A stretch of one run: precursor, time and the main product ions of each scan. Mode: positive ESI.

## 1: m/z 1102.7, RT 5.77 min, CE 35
485.4 / 273; 486.3 / 215; 647.2 / 353; 648.2 / 222; 665.3 / 1000; 666.3 / 865; 892.4 / 139; 1044.4 / 235; 1083.6 / 172; 1084.6 / 481

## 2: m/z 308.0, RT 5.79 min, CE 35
175.1 / 76; 180.0 / 34; 202.1 / 256; 208.1 / 61; 209.2 / 97; 238.0 / 33; 244.0 / 850; 245.2 / 126; 266.0 / 498; 280.0 / 1000

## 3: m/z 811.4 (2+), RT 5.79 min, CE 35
666.2 / 133; 679.9 / 285; 680.6 / 424; 722.8 / 164; 736.4 / 424; 737.0 / 1000; 788.6 / 158; 794.0 / 106; 1164.5 / 172; 1165.5 / 172

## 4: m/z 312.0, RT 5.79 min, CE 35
177.1 / 66; 204.0 / 181; 206.1 / 74; 211.1 / 67; 246.1 / 593; 247.1 / 131; 248.1 / 270; 270.0 / 555; 283.1 / 117; 284.0 / 1000

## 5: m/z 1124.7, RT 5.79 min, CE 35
863.5 / 21; 994.6 / 45; 995.6 / 73; 1038.6 / 39; 1065.6 / 632; 1066.6 / 1000; 1095.6 / 27; 1096.8 / 31; 1105.7 / 142; 1106.6 / 258

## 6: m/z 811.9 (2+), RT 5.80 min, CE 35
666.6 / 106; 680.3 / 357; 681.0 / 161; 723.0 / 127; 737.0 / 1000; 737.9 / 84; 788.4 / 130; 789.1 / 88; 793.7 / 88; 1165.5 / 136

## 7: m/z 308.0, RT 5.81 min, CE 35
175.1 / 81; 180.2 / 29; 202.1 / 295; 208.0 / 74; 209.2 / 88; 238.0 / 26; 244.1 / 853; 245.2 / 129; 266.0 / 544; 280.0 / 1000

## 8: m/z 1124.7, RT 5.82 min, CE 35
994.6 / 76; 995.7 / 50; 1037.7 / 31; 1038.7 / 34; 1065.7 / 1000; 1066.6 / 771; 1095.7 / 32; 1096.7 / 31; 1105.7 / 240; 1106.7 / 199

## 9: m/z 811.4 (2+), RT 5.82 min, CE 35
666.2 / 129; 680.2 / 444; 681.0 / 122; 722.8 / 84; 736.7 / 1000; 737.5 / 304; 788.6 / 185; 793.6 / 80; 1164.6 / 99; 1165.5 / 196

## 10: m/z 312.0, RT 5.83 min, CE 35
177.1 / 59; 203.9 / 229; 206.1 / 87; 211.1 / 74; 246.1 / 581; 247.1 / 147; 248.0 / 311; 270.0 / 531; 283.1 / 103; 284.0 / 1000

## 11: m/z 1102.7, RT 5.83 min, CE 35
485.3 / 249; 486.3 / 182; 647.3 / 282; 648.3 / 348; 665.2 / 914; 666.4 / 1000; 892.5 / 133; 1044.4 / 197; 1084.0 / 278; 1084.8 / 360

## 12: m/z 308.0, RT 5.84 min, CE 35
175.1 / 82; 180.0 / 30; 202.0 / 303; 208.1 / 68; 209.2 / 83; 244.0 / 847; 245.0 / 110; 265.9 / 540; 280.0 / 1000

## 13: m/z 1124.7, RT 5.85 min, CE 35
994.6 / 67; 995.6 / 71; 1037.7 / 22; 1038.6 / 44; 1065.7 / 814; 1066.6 / 1000; 1095.7 / 22; 1096.7 / 37; 1105.6 / 173; 1106.6 / 259

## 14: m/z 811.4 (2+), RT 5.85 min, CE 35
666.1 / 128; 680.1 / 537; 681.0 / 110; 722.8 / 133; 736.7 / 1000; 737.4 / 223; 788.2 / 177; 793.6 / 138; 1164.5 / 151; 1165.6 / 137

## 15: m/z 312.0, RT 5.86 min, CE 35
177.0 / 69; 203.9 / 230; 206.1 / 84; 210.2 / 66; 246.1 / 575; 247.1 / 135; 248.0 / 293; 269.9 / 589; 283.2 / 131; 284.0 / 1000

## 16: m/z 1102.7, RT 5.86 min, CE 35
485.3 / 224; 486.3 / 235; 647.3 / 299; 648.3 / 182; 665.3 / 1000; 666.2 / 720; 1043.3 / 112; 1044.4 / 206; 1083.5 / 143; 1084.7 / 356

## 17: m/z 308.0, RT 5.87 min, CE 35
175.1 / 88; 180.2 / 28; 202.0 / 321; 208.2 / 84; 209.2 / 69; 238.0 / 33; 244.0 / 892; 245.1 / 136; 266.0 / 558; 280.0 / 1000

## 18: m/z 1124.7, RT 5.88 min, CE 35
994.5 / 60; 995.6 / 72; 1037.6 / 22; 1038.6 / 34; 1065.7 / 663; 1066.6 / 1000; 1095.6 / 23; 1096.6 / 37; 1105.7 / 150; 1106.6 / 265

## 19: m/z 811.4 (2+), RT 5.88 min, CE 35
666.1 / 153; 680.2 / 681; 681.0 / 177; 722.7 / 194; 736.3 / 607; 737.0 / 1000; 788.1 / 179; 793.6 / 108; 1164.6 / 174; 1165.6 / 195

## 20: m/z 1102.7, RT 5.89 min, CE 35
485.3 / 243; 486.3 / 198; 607.3 / 141; 647.3 / 299; 648.3 / 181; 665.3 / 1000; 666.2 / 578; 1044.4 / 161; 1083.8 / 243; 1084.6 / 307

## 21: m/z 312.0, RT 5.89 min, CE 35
177.1 / 59; 204.1 / 165; 206.0 / 99; 211.1 / 61; 246.0 / 539; 247.1 / 139; 248.0 / 271; 249.1 / 52; 269.9 / 542; 284.0 / 1000

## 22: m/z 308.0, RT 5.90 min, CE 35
175.1 / 92; 180.1 / 39; 202.0 / 295; 208.1 / 92; 209.2 / 79; 238.1 / 29; 244.1 / 962; 245.2 / 129; 265.9 / 529; 280.1 / 1000

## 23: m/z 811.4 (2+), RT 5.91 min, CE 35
666.2 / 200; 679.8 / 316; 680.5 / 458; 722.7 / 148; 736.4 / 749; 737.0 / 1000; 788.2 / 262; 793.2 / 108; 1164.6 / 211; 1165.6 / 190

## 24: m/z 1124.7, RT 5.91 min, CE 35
994.6 / 69; 995.6 / 74; 1038.6 / 33; 1065.7 / 806; 1066.6 / 1000; 1067.6 / 34; 1095.7 / 28; 1096.7 / 48; 1105.7 / 175; 1106.7 / 299

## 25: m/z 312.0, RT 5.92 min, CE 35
177.0 / 76; 204.1 / 181; 206.1 / 110; 211.2 / 61; 246.1 / 632; 247.2 / 158; 248.1 / 303; 270.0 / 574; 283.2 / 151; 284.0 / 1000

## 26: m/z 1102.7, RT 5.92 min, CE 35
485.3 / 255; 486.2 / 213; 647.2 / 314; 648.3 / 190; 665.3 / 1000; 666.3 / 692; 892.4 / 175; 1044.4 / 194; 1083.7 / 236; 1084.7 / 340

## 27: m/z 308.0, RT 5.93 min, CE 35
175.0 / 96; 180.2 / 39; 202.1 / 267; 208.1 / 74; 209.2 / 88; 238.0 / 30; 244.0 / 889; 245.1 / 96; 266.0 / 540; 280.0 / 1000

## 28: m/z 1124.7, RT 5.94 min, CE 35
864.6 / 29; 899.7 / 21; 994.6 / 34; 995.6 / 73; 1038.6 / 48; 1065.7 / 420; 1066.6 / 1000; 1096.6 / 40; 1105.7 / 63; 1106.6 / 284

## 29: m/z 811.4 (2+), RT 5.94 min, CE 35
666.2 / 118; 680.2 / 443; 681.0 / 117; 722.7 / 126; 736.7 / 1000; 737.5 / 193; 788.3 / 175; 793.5 / 70; 1164.5 / 113; 1165.6 / 138

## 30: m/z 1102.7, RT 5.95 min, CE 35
485.3 / 292; 486.3 / 245; 647.3 / 316; 648.3 / 260; 665.3 / 1000; 666.3 / 925; 892.5 / 126; 1044.5 / 250; 1083.7 / 169; 1084.7 / 344

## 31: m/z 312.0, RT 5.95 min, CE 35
177.1 / 59; 204.0 / 146; 206.1 / 87; 245.3 / 59; 246.0 / 505; 247.1 / 153; 248.0 / 316; 269.8 / 586; 283.0 / 123; 284.0 / 1000

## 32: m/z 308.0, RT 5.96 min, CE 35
175.1 / 79; 180.1 / 36; 202.1 / 278; 208.1 / 71; 209.1 / 88; 238.0 / 32; 244.0 / 817; 245.1 / 110; 265.9 / 512; 280.1 / 1000

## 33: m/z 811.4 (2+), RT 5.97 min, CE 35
666.0 / 129; 680.1 / 513; 681.0 / 107; 722.7 / 121; 736.6 / 1000; 737.3 / 248; 788.1 / 135; 1065.5 / 64; 1164.5 / 137; 1165.5 / 127

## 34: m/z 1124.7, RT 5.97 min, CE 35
994.6 / 36; 995.5 / 61; 1037.9 / 27; 1038.7 / 42; 1065.7 / 411; 1066.6 / 1000; 1096.7 / 48; 1105.8 / 87; 1106.7 / 297

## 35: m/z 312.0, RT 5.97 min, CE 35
177.0 / 72; 204.0 / 198; 206.0 / 79; 211.1 / 56; 246.0 / 542; 247.1 / 134; 248.0 / 347; 269.9 / 547; 283.2 / 136; 284.0 / 1000

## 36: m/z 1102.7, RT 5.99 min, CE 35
485.3 / 262; 486.3 / 206; 647.2 / 299; 648.4 / 216; 665.3 / 1000; 666.3 / 952; 892.6 / 150; 1044.5 / 224; 1083.6 / 168; 1084.6 / 368

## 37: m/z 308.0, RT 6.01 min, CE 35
175.1 / 92; 180.1 / 31; 202.0 / 271; 208.1 / 88; 209.1 / 113; 216.1 / 32; 244.0 / 953; 245.1 / 142; 266.0 / 616; 280.0 / 1000

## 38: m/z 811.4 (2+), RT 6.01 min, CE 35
666.5 / 88; 680.1 / 415; 681.0 / 112; 722.7 / 94; 736.6 / 1000; 737.4 / 170; 788.1 / 168; 793.6 / 89; 1164.5 / 138; 1165.5 / 140

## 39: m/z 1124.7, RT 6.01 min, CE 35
994.7 / 62; 995.7 / 65; 1037.7 / 25; 1038.7 / 35; 1065.7 / 883; 1066.6 / 1000; 1095.6 / 34; 1096.6 / 38; 1105.6 / 193; 1106.6 / 245

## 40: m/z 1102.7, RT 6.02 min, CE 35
485.3 / 222; 486.2 / 165; 607.2 / 131; 647.3 / 276; 648.4 / 207; 665.2 / 1000; 666.2 / 605; 1044.4 / 151; 1083.6 / 238; 1084.6 / 280

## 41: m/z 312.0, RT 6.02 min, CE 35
204.0 / 191; 206.1 / 89; 211.1 / 66; 245.4 / 64; 246.1 / 546; 247.1 / 128; 248.1 / 303; 269.9 / 533; 283.1 / 115; 284.0 / 1000

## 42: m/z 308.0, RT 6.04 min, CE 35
175.1 / 110; 180.1 / 31; 202.1 / 283; 208.1 / 73; 209.2 / 79; 238.0 / 34; 244.0 / 940; 245.0 / 104; 266.0 / 551; 280.0 / 1000

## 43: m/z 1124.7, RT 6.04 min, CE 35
994.6 / 79; 995.6 / 56; 1037.7 / 33; 1038.7 / 33; 1065.7 / 1000; 1066.6 / 798; 1095.6 / 42; 1096.7 / 31; 1105.7 / 224; 1106.6 / 210

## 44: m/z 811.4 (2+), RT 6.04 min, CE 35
666.2 / 128; 680.2 / 532; 680.9 / 111; 722.9 / 86; 736.7 / 1000; 737.5 / 243; 788.2 / 169; 793.9 / 76; 1164.5 / 130; 1165.6 / 189

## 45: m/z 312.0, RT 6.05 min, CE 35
204.1 / 211; 206.0 / 101; 210.1 / 48; 211.1 / 61; 246.0 / 599; 247.0 / 137; 248.0 / 245; 269.9 / 544; 283.0 / 49; 284.1 / 1000

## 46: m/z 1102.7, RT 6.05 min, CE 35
485.2 / 133; 486.3 / 228; 608.2 / 136; 647.4 / 212; 648.3 / 241; 665.3 / 807; 666.3 / 1000; 892.3 / 107; 1044.3 / 334; 1084.7 / 456

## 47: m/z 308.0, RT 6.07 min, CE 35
175.1 / 74; 180.1 / 35; 202.0 / 286; 208.1 / 94; 209.2 / 96; 237.9 / 33; 244.0 / 843; 245.1 / 122; 266.0 / 540; 280.0 / 1000

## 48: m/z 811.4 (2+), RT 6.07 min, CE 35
666.5 / 120; 680.1 / 704; 680.9 / 100; 723.2 / 126; 736.3 / 626; 737.0 / 1000; 788.1 / 207; 801.8 / 98; 1164.5 / 190; 1165.5 / 178

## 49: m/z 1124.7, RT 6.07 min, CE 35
994.5 / 39; 995.6 / 64; 1037.6 / 24; 1038.6 / 42; 1065.6 / 497; 1066.6 / 1000; 1067.7 / 22; 1096.7 / 35; 1105.7 / 119; 1106.7 / 275

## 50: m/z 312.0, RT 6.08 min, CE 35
204.0 / 217; 206.1 / 86; 211.0 / 72; 246.0 / 607; 247.0 / 152; 248.0 / 299; 269.4 / 141; 270.0 / 447; 283.2 / 176; 284.0 / 1000

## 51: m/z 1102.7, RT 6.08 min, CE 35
485.2 / 257; 486.2 / 203; 647.2 / 225; 648.2 / 229; 665.3 / 1000; 666.3 / 733; 971.2 / 102; 1044.4 / 207; 1083.7 / 205; 1084.7 / 326

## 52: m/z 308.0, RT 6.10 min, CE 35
175.0 / 101; 180.1 / 44; 202.0 / 317; 208.0 / 82; 209.2 / 100; 238.0 / 35; 244.1 / 940; 245.1 / 143; 266.0 / 563; 280.0 / 1000

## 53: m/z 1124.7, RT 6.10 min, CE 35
994.5 / 22; 995.6 / 64; 1038.7 / 34; 1065.6 / 213; 1066.6 / 1000; 1096.7 / 33; 1105.9 / 70; 1106.7 / 202

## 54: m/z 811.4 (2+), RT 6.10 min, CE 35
666.1 / 112; 680.1 / 438; 681.0 / 108; 723.1 / 99; 736.7 / 1000; 737.5 / 235; 788.2 / 186; 1066.5 / 65; 1164.5 / 109; 1165.5 / 177

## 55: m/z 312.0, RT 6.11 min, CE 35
177.0 / 67; 204.0 / 199; 206.0 / 103; 245.3 / 73; 246.0 / 598; 247.1 / 172; 248.1 / 352; 269.9 / 602; 283.2 / 217; 284.0 / 1000

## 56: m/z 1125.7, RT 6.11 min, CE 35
995.8 / 48; 996.7 / 70; 1039.7 / 33; 1066.1 / 116; 1066.8 / 709; 1067.7 / 1000; 1096.6 / 24; 1097.6 / 36; 1106.7 / 134; 1107.7 / 289

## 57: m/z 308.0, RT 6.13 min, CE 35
175.1 / 55; 180.1 / 25; 202.0 / 278; 208.2 / 78; 209.1 / 78; 238.0 / 22; 244.0 / 861; 245.0 / 143; 265.9 / 599; 280.0 / 1000

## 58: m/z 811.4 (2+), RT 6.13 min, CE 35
666.2 / 109; 680.2 / 403; 680.9 / 87; 722.9 / 146; 736.8 / 1000; 737.6 / 238; 788.3 / 154; 1164.6 / 75; 1165.6 / 137; 1222.6 / 75

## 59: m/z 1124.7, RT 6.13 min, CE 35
994.6 / 75; 995.6 / 68; 1037.7 / 30; 1038.6 / 43; 1065.6 / 869; 1066.6 / 1000; 1095.7 / 33; 1096.7 / 44; 1105.7 / 203; 1106.7 / 239

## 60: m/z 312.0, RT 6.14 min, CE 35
176.9 / 63; 204.1 / 189; 206.0 / 87; 246.0 / 628; 247.0 / 139; 248.0 / 319; 269.4 / 76; 270.1 / 504; 283.1 / 111; 284.0 / 1000

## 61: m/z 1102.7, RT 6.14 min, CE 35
485.4 / 269; 486.3 / 253; 647.3 / 303; 648.3 / 249; 665.3 / 1000; 666.3 / 966; 892.4 / 206; 1044.5 / 321; 1083.6 / 141; 1084.6 / 473

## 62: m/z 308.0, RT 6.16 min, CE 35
175.0 / 97; 202.1 / 260; 208.1 / 77; 209.2 / 100; 222.9 / 30; 238.0 / 28; 244.0 / 878; 245.1 / 103; 266.0 / 580; 279.9 / 1000

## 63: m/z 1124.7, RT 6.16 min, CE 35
994.5 / 70; 995.6 / 67; 1037.6 / 29; 1038.7 / 40; 1065.7 / 917; 1066.6 / 1000; 1095.6 / 32; 1096.7 / 34; 1105.7 / 237; 1106.6 / 248

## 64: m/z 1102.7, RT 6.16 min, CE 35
485.3 / 283; 486.3 / 239; 647.2 / 136; 648.3 / 270; 665.3 / 763; 666.3 / 1000; 971.6 / 124; 1044.4 / 273; 1083.9 / 119; 1084.7 / 478

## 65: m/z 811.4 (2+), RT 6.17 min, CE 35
666.1 / 127; 679.8 / 267; 680.6 / 321; 722.7 / 142; 736.6 / 1000; 737.5 / 164; 787.9 / 136; 788.6 / 119; 1164.5 / 164; 1165.5 / 106

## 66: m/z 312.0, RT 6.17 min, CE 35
203.9 / 108; 206.0 / 148; 210.1 / 32; 220.1 / 36; 227.0 / 89; 246.1 / 513; 247.2 / 82; 248.1 / 164; 269.9 / 281; 284.0 / 1000

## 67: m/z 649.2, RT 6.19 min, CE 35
221.3 / 1000

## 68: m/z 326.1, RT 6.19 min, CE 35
127.1 / 43; 163.1 / 44; 164.0 / 66; 254.0 / 80; 259.0 / 45; 259.8 / 116; 272.1 / 235; 282.1 / 150; 289.8 / 1000; 308.0 / 57

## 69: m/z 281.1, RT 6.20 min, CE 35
152.1 / 56; 217.0 / 1000

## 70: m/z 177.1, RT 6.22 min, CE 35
61.1 / 274; 134.0 / 1000

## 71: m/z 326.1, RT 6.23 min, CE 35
127.1 / 66; 163.2 / 55; 164.1 / 78; 253.9 / 127; 259.9 / 175; 271.9 / 360; 282.1 / 195; 289.4 / 431; 290.0 / 1000; 308.1 / 100

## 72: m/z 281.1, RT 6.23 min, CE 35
152.1 / 59; 217.1 / 1000

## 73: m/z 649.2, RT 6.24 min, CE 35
289.0 / 317; 427.3 / 394; 574.1 / 223; 622.0 / 1000

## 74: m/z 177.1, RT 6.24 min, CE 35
61.2 / 274; 134.0 / 1000

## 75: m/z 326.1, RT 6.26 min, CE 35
162.9 / 106; 164.1 / 67; 254.0 / 76; 259.2 / 68; 260.1 / 94; 272.0 / 295; 282.1 / 151; 289.0 / 173; 289.8 / 1000; 308.0 / 111

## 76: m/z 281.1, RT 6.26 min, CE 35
152.2 / 61; 217.1 / 1000

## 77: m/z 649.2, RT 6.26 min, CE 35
367.2 / 696; 603.3 / 1000

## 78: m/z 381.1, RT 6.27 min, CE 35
201.2 / 37; 219.1 / 44; 290.9 / 55; 312.0 / 303; 313.0 / 1000; 363.2 / 24

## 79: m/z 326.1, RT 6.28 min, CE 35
163.1 / 63; 254.1 / 67; 259.9 / 98; 268.2 / 236; 269.2 / 1000; 270.3 / 100; 272.1 / 277; 282.0 / 445; 288.9 / 81; 289.9 / 825

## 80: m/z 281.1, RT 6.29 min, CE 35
152.1 / 49; 217.1 / 1000

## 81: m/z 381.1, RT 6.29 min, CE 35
201.2 / 23; 219.1 / 112; 290.8 / 154; 312.0 / 390; 313.0 / 1000; 363.1 / 51

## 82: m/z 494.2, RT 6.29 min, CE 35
152.0 / 1000; 313.8 / 97; 331.4 / 43; 332.1 / 52; 475.8 / 233; 476.4 / 22

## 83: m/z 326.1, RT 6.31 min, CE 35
162.9 / 85; 253.9 / 186; 259.7 / 217; 269.2 / 317; 270.3 / 72; 272.0 / 370; 282.1 / 318; 289.4 / 540; 290.1 / 1000; 308.1 / 109

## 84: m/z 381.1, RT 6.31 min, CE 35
200.8 / 55; 219.1 / 99; 291.0 / 78; 312.0 / 349; 313.0 / 1000

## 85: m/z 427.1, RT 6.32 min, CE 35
298.0 / 1000; 352.2 / 20; 409.1 / 24

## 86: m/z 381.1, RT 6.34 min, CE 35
201.1 / 106; 219.1 / 160; 290.3 / 64; 312.1 / 368; 313.0 / 1000; 335.2 / 24; 363.1 / 50

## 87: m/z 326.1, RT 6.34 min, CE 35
164.0 / 91; 259.9 / 164; 268.2 / 241; 269.2 / 930; 270.2 / 102; 271.9 / 352; 282.0 / 330; 289.1 / 193; 290.0 / 1000; 307.9 / 118

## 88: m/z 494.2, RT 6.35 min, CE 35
152.1 / 1000; 313.5 / 69; 331.1 / 34; 331.9 / 56; 475.8 / 54

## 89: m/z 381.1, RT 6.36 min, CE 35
201.1 / 205; 219.0 / 224; 290.1 / 30; 291.1 / 28; 312.0 / 273; 313.0 / 1000; 332.4 / 20

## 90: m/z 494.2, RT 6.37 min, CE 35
152.1 / 1000; 313.4 / 28; 314.1 / 50; 331.7 / 100; 475.8 / 28

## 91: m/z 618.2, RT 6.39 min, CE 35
339.5 / 87; 519.5 / 71; 543.6 / 207; 599.5 / 1000

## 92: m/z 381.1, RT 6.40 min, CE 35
201.0 / 143; 219.1 / 227; 311.9 / 228; 313.1 / 1000

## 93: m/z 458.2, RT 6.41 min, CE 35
133.9 / 388; 253.3 / 247; 277.5 / 573; 295.8 / 1000; 355.1 / 492; 439.9 / 299

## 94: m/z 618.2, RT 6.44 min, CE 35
241.4 / 526; 261.4 / 815; 373.6 / 718; 382.4 / 609; 417.7 / 605; 491.1 / 263; 598.8 / 1000; 599.5 / 220

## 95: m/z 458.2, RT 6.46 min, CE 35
277.8 / 1000; 296.2 / 409; 306.8 / 561; 326.2 / 975

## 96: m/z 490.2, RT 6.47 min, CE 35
148.1 / 1000; 288.8 / 29; 310.1 / 41; 325.0 / 27; 328.0 / 27

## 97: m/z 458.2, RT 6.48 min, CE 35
399.6 / 816; 411.1 / 1000; 440.0 / 501

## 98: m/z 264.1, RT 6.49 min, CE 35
200.1 / 24; 228.1 / 219; 246.0 / 1000

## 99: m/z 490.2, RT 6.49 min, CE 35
148.0 / 1000; 310.0 / 91; 324.7 / 32; 327.9 / 66

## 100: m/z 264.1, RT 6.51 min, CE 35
200.1 / 31; 228.1 / 248; 246.0 / 1000

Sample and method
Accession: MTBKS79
